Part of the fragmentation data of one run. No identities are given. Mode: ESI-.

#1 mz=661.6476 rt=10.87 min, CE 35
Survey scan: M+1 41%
<peaks>
94.0459: 0.033
199.1690: 0.046
218.7468: 0.038
227.2004: 0.602
255.2318: 0.337
310.0945: 0.039
368.2817: 0.038
481.2970: 0.044
597.5747: 0.038
615.3961: 0.042
661.6483: 1.000
</peaks>

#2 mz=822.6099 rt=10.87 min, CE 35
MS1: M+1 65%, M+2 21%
<peaks>
126.9173: 0.680
161.1627: 0.652
164.8242: 0.792
166.1645: 0.712
181.0826: 0.899
555.7672: 1.000
635.6970: 0.934
</peaks>

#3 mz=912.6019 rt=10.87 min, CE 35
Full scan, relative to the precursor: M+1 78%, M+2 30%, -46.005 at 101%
<peaks>
98.9140: 0.023
111.8678: 0.023
113.8431: 0.029
154.9206: 0.037
177.9635: 0.039
216.0803: 0.038
260.1695: 0.038
293.8356: 0.042
315.0730: 0.039
341.3018: 0.049
444.2944: 0.043
759.5242: 0.075
776.5454: 0.219
810.1887: 0.049
866.5970: 1.000
</peaks>

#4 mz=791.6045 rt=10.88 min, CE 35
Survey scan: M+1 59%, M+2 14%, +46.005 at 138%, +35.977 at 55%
<peaks>
116.8947: 0.068
118.9229: 0.077
135.0800: 0.099
233.2654: 0.105
500.9570: 0.107
523.1304: 0.115
525.3184: 0.117
627.5190: 0.332
655.5493: 1.000
729.5659: 0.125
745.3964: 0.133
745.5995: 0.817
</peaks>

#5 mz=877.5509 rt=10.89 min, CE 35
<peaks>
100.9328: 0.043
158.9744: 0.030
609.5073: 0.065
627.5206: 0.040
699.5577: 1.000
741.5257: 0.021
741.6046: 0.779
759.6124: 0.025
815.6204: 0.036
831.6538: 0.746
</peaks>

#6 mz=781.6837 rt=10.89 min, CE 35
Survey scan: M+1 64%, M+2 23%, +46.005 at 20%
<peaks>
90.0053: 0.007
90.0084: 0.008
135.8359: 0.013
169.8059: 0.013
260.7673: 0.015
271.8727: 0.016
547.7736: 0.018
585.7915: 0.017
655.6270: 0.016
781.6828: 1.000
</peaks>

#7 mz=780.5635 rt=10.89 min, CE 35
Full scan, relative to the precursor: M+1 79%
<peaks>
131.0768: 0.524
140.1757: 0.579
160.0962: 0.615
166.8311: 0.642
205.1700: 0.833
304.9131: 1.000
362.3549: 0.964
397.8320: 0.805
642.4694: 0.894
</peaks>

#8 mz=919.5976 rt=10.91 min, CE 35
<peaks>
100.9328: 0.057
115.9198: 0.037
158.9743: 0.039
609.5069: 0.041
741.6038: 1.000
873.6999: 0.348
</peaks>

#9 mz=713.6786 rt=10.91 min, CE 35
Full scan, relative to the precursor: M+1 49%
<peaks>
83.8937: 0.082
94.0114: 0.081
112.8860: 0.091
137.9293: 0.081
179.9662: 0.097
199.1707: 0.149
227.2020: 0.102
253.2178: 0.311
713.6848: 1.000
</peaks>

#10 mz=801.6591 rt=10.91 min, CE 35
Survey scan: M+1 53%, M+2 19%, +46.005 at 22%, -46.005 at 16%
<peaks>
96.9706: 0.522
99.8959: 0.445
116.0774: 0.570
203.0457: 0.765
260.1001: 0.842
270.9932: 0.872
343.9660: 0.883
721.8869: 1.000
</peaks>

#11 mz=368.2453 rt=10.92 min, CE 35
<peaks>
103.0046: 0.323
216.2465: 0.374
224.0759: 1.000
239.7771: 0.375
273.2040: 0.366
296.0965: 0.453
324.0920: 0.955
</peaks>

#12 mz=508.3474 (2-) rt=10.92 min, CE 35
<peaks>
106.3200: 0.037
128.2613: 0.045
141.4521: 0.038
143.3829: 0.037
147.2842: 0.065
147.2928: 0.075
147.3031: 0.073
147.3113: 0.209
147.3209: 0.091
147.3302: 0.073
147.3390: 0.059
173.4035: 0.298
174.9550: 0.486
197.8808: 0.043
217.9660: 0.053
272.4732: 0.052
291.5132: 0.049
304.9122: 1.000
322.4417: 0.054
372.9001: 0.080
403.5817: 0.052
445.1082: 0.049
525.4230: 0.048
531.3633: 0.052
537.5850: 0.053
564.6820: 0.055
580.8574: 0.053
664.6259: 0.047
</peaks>

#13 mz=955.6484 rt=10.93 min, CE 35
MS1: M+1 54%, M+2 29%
<peaks>
114.9859: 0.024
138.1659: 0.028
160.1698: 0.035
238.9184: 0.041
273.1868: 0.037
370.7392: 0.055
687.4855: 0.062
776.5439: 0.062
777.5429: 0.505
819.5811: 0.222
891.6297: 0.068
909.6453: 1.000
</peaks>

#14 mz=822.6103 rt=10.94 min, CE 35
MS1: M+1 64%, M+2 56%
<peaks>
102.0549: 0.511
112.9846: 0.498
114.0771: 0.464
125.9788: 0.471
150.8553: 0.638
179.9693: 0.796
207.1260: 1.000
208.0084: 0.777
305.2111: 0.954
</peaks>

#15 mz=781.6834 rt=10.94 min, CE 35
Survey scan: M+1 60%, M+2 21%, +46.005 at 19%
<peaks>
95.0587: 0.020
103.8738: 0.030
166.8873: 0.042
173.8735: 0.054
217.8114: 0.044
234.1990: 0.042
278.8491: 0.043
280.1533: 0.047
287.2320: 0.045
490.0215: 0.045
555.5580: 0.054
781.6827: 1.000
</peaks>

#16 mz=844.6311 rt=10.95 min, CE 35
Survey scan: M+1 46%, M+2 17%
<peaks>
108.8926: 0.216
119.9195: 0.259
126.8735: 0.292
130.8419: 0.275
131.0799: 0.259
160.9644: 0.295
162.0482: 0.327
182.1205: 0.326
214.0902: 0.326
270.2495: 0.339
661.2590: 0.436
808.7352: 1.000
</peaks>

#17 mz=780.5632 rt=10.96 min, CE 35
<peaks>
89.9568: 0.351
91.8908: 0.389
93.1310: 0.371
110.1288: 0.428
138.8213: 0.643
142.1846: 0.628
174.9547: 0.713
208.0427: 0.922
238.9582: 0.773
240.7617: 0.693
241.9407: 0.733
341.3181: 1.000
370.9862: 0.826
452.1509: 0.833
509.0432: 0.860
771.3626: 0.848
</peaks>

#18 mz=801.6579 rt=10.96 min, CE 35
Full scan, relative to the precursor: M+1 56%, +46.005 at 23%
<peaks>
120.8863: 0.243
227.2003: 1.000
229.8907: 0.345
281.7722: 0.353
299.0779: 0.332
458.4794: 0.339
501.9699: 0.364
</peaks>

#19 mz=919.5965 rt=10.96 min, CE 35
<peaks>
100.9331: 0.050
115.9201: 0.028
158.9748: 0.059
609.5087: 0.022
627.5182: 0.026
741.6037: 1.000
741.6829: 0.025
873.6995: 0.453
</peaks>

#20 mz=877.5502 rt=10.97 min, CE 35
<peaks>
100.9327: 0.025
158.9741: 0.042
609.5072: 0.046
627.5188: 0.042
699.5568: 1.000
741.6036: 0.757
831.6531: 0.908
</peaks>

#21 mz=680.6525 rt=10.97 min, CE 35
<peaks>
99.9715: 0.685
149.8929: 0.649
173.8436: 1.000
463.0812: 0.761
568.4639: 0.750
664.2570: 0.730
</peaks>

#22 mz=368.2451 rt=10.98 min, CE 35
<peaks>
74.0906: 0.202
202.0370: 0.221
224.0762: 0.470
296.0955: 0.444
324.0914: 1.000
</peaks>

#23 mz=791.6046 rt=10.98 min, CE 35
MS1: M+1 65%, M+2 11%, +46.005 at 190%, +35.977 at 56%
<peaks>
99.0845: 0.048
110.9297: 0.057
114.0730: 0.056
120.0784: 0.063
132.0683: 0.062
142.8898: 0.082
145.0587: 0.072
211.1850: 0.075
269.1171: 0.095
342.4210: 0.099
449.4951: 0.110
470.3321: 0.101
627.5178: 0.260
644.8575: 0.089
655.5497: 1.000
729.5663: 0.112
745.5988: 0.867
</peaks>

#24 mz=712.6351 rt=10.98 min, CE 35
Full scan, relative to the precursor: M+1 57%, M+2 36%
<peaks>
174.9557: 0.656
211.9552: 0.341
248.2216: 0.364
304.9143: 1.000
345.8730: 0.370
367.7551: 0.346
681.7581: 0.382
</peaks>

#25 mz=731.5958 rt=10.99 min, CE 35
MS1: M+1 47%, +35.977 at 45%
<peaks>
241.1205: 0.057
447.0901: 0.057
461.3076: 1.000
462.1012: 0.057
462.2851: 0.074
463.2903: 0.158
553.3413: 0.265
555.8635: 0.067
560.0187: 0.067
595.3885: 0.273
685.4378: 0.547
731.6011: 0.718
</peaks>

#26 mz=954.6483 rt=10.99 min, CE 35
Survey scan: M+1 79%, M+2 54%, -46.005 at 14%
<peaks>
101.0710: 0.020
101.0742: 0.027
175.8090: 0.028
224.1559: 0.029
260.7596: 0.038
349.2873: 0.030
428.9895: 0.036
583.4583: 0.034
651.7516: 0.032
669.3394: 0.038
777.5428: 0.279
819.5793: 0.134
891.6236: 0.055
909.6451: 1.000
</peaks>

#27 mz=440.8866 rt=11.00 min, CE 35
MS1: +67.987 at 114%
<peaks>
84.9124: 0.045
146.9603: 0.297
155.9886: 0.043
174.9551: 1.000
207.1799: 0.046
304.9124: 0.772
342.8358: 0.053
379.0115: 0.045
</peaks>

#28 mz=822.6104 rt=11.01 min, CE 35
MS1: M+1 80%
<peaks>
92.0544: 0.535
97.9400: 0.607
100.9180: 0.685
104.0025: 0.502
168.1954: 0.948
253.2797: 0.800
671.4626: 1.000
</peaks>

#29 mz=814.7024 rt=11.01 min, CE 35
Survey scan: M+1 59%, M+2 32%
<peaks>
106.8748: 0.085
115.1040: 0.099
118.9657: 0.091
119.9257: 0.098
173.8268: 0.133
182.9041: 0.129
405.7273: 0.146
457.5605: 0.187
601.3683: 0.161
778.7258: 1.000
796.0840: 0.166
814.7006: 0.696
</peaks>

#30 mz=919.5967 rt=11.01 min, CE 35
<peaks>
100.9327: 0.047
115.9198: 0.040
158.9745: 0.049
609.5069: 0.046
741.5260: 0.024
741.6040: 1.000
741.6829: 0.024
873.6999: 0.350
</peaks>

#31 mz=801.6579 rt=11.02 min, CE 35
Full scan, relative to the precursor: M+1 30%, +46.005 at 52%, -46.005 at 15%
<peaks>
103.8611: 0.496
103.8648: 0.560
114.0547: 0.647
168.0693: 0.794
208.1227: 0.766
213.0951: 0.749
220.2496: 0.735
227.2004: 1.000
419.3976: 0.830
424.0175: 0.888
561.4883: 0.903
629.4272: 0.874
652.2609: 0.804
</peaks>

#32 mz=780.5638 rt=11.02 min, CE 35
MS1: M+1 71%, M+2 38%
<peaks>
93.0619: 0.461
115.9635: 0.772
143.1105: 0.768
177.9707: 0.775
291.9406: 0.819
465.4136: 0.900
723.8876: 1.000
</peaks>

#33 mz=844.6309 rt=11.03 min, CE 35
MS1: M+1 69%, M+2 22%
<peaks>
119.0077: 0.369
139.1752: 0.398
140.8273: 0.554
327.3912: 0.508
342.9497: 0.531
465.3611: 0.521
627.5184: 1.000
642.3301: 0.560
704.4100: 0.573
759.6157: 0.775
794.0402: 0.581
</peaks>

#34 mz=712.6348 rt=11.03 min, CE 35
<peaks>
144.1894: 0.368
160.9618: 0.351
162.0142: 0.345
174.9559: 0.743
210.0852: 0.401
304.9142: 1.000
334.8543: 0.431
355.0678: 0.410
369.0771: 0.354
372.9016: 0.443
440.8911: 0.436
637.0141: 0.380
</peaks>

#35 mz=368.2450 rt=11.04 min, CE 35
<peaks>
119.8536: 0.222
150.0465: 0.260
154.1639: 0.203
224.0761: 0.662
236.1203: 0.234
296.0952: 0.576
324.0916: 1.000
356.2927: 0.217
</peaks>

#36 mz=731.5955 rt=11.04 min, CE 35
<peaks>
84.0248: 0.113
169.2191: 0.084
236.1806: 0.085
461.3077: 1.000
462.2857: 0.116
463.2882: 0.322
552.3364: 0.178
553.3383: 0.333
579.5592: 0.093
595.3876: 0.280
685.4387: 0.579
731.6003: 0.510
</peaks>

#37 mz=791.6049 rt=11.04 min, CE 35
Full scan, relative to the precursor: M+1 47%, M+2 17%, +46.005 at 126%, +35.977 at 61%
<peaks>
107.0116: 0.050
133.0122: 0.053
134.9981: 0.056
272.1835: 0.073
309.7718: 0.089
621.9429: 0.096
627.5194: 0.238
655.5494: 1.000
699.5576: 0.107
745.3962: 0.106
745.5996: 0.744
</peaks>

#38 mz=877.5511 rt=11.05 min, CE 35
<peaks>
100.9329: 0.028
158.9745: 0.027
609.5069: 0.040
627.5181: 0.052
699.5577: 1.000
741.6045: 0.745
815.6211: 0.020
831.6541: 0.667
</peaks>

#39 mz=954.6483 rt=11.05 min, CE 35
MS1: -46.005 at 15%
<peaks>
114.1549: 0.025
116.0277: 0.023
139.8881: 0.027
175.0130: 0.031
191.2122: 0.029
215.1364: 0.035
246.2385: 0.034
271.3007: 0.040
687.4815: 0.056
776.5477: 0.071
777.5438: 0.376
802.5714: 0.069
819.5807: 0.193
891.6267: 0.082
909.6461: 1.000
937.0672: 0.039
</peaks>

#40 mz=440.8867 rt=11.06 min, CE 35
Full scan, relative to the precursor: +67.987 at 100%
<peaks>
75.9102: 0.052
95.9302: 0.054
96.0788: 0.061
115.0436: 0.060
146.9603: 0.237
174.9550: 1.000
223.7428: 0.053
289.1605: 0.069
304.9124: 0.700
411.7274: 0.056
</peaks>

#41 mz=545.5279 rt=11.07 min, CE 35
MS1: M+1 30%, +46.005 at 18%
<peaks>
114.1433: 0.057
210.8909: 0.063
332.2941: 0.061
481.2957: 0.130
499.3085: 0.244
545.5281: 1.000
</peaks>

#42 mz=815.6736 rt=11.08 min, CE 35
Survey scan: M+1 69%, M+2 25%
<peaks>
104.1072: 0.463
109.0054: 0.566
110.9501: 0.523
136.9018: 0.622
158.9532: 0.743
167.0545: 0.729
170.1128: 0.742
241.2153: 0.958
774.5647: 1.000
813.2076: 0.898
</peaks>

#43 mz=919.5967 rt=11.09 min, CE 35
<peaks>
100.9329: 0.038
115.9199: 0.032
158.9743: 0.039
609.5081: 0.031
627.5201: 0.022
741.6045: 1.000
873.7002: 0.359
</peaks>

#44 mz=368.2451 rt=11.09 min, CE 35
<peaks>
67.0619: 0.232
120.0333: 0.324
122.9632: 0.233
134.0873: 0.239
192.1800: 0.245
224.0757: 0.711
296.0964: 0.580
324.0917: 1.000
334.7436: 0.259
</peaks>

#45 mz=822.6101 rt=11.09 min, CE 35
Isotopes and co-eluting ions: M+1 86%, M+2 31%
<peaks>
141.1402: 0.723
330.2993: 0.851
449.0303: 1.000
627.7521: 0.975
</peaks>

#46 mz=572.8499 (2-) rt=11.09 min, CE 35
<peaks>
111.0536: 0.098
148.3268: 0.113
153.7791: 0.118
161.3739: 0.109
164.9263: 0.647
173.4008: 0.928
173.4106: 1.000
174.9550: 0.562
179.3860: 0.119
182.3294: 0.142
202.2454: 0.115
221.0647: 0.133
221.9469: 0.146
232.9136: 0.366
242.9416: 0.268
300.9010: 0.383
360.8385: 0.143
368.8872: 0.418
394.2691: 0.166
480.2911: 0.153
526.3342: 0.314
527.3416: 0.141
554.4836: 0.156
560.9971: 0.158
652.9831: 0.176
689.3915: 0.168
810.2144: 0.167
889.4053: 0.169
</peaks>

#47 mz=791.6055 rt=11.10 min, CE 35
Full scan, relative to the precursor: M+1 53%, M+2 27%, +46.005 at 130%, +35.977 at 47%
<peaks>
101.0481: 0.054
108.0001: 0.059
111.9066: 0.053
161.1030: 0.093
206.2160: 0.083
220.2684: 0.087
241.8921: 0.089
264.1903: 0.087
277.1260: 0.089
295.2275: 0.092
327.1626: 0.103
339.9115: 0.093
627.5172: 0.388
655.5496: 1.000
745.5995: 0.797
</peaks>

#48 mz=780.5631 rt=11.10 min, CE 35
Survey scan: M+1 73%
<peaks>
86.8873: 0.318
98.1299: 0.436
103.9296: 0.451
109.9997: 0.476
113.0466: 0.451
166.8765: 0.611
207.9768: 0.801
336.2948: 0.708
591.8412: 1.000
</peaks>

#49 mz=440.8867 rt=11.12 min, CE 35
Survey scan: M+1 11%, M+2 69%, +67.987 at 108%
<peaks>
146.9604: 0.358
174.9552: 1.000
247.0247: 0.060
249.0447: 0.057
276.9685: 0.058
303.9404: 0.056
304.9125: 0.818
</peaks>

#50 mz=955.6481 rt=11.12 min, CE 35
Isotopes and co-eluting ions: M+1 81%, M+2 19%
<peaks>
101.0744: 0.021
176.0417: 0.029
199.2349: 0.039
538.0879: 0.038
759.5197: 0.058
776.5445: 0.047
777.5412: 0.346
819.5793: 0.169
891.6251: 0.042
909.6465: 1.000
</peaks>

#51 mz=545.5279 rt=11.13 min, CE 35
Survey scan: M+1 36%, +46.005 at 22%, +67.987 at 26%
<peaks>
90.0420: 0.173
101.9110: 0.190
131.1035: 0.167
137.8240: 0.178
199.0520: 0.177
322.3997: 0.184
481.2976: 0.565
499.3080: 0.849
537.1755: 0.229
545.5283: 1.000
</peaks>

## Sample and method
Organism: Homo sapiens
Instrument: Obitrap ID-X Tribrid
Material: tibial bone
Time: 219 days post-mortem
Method: HILIC, negative ESI, metabolomics
Clinical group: deceased body donor
Decomposition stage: Skeletonised
Title: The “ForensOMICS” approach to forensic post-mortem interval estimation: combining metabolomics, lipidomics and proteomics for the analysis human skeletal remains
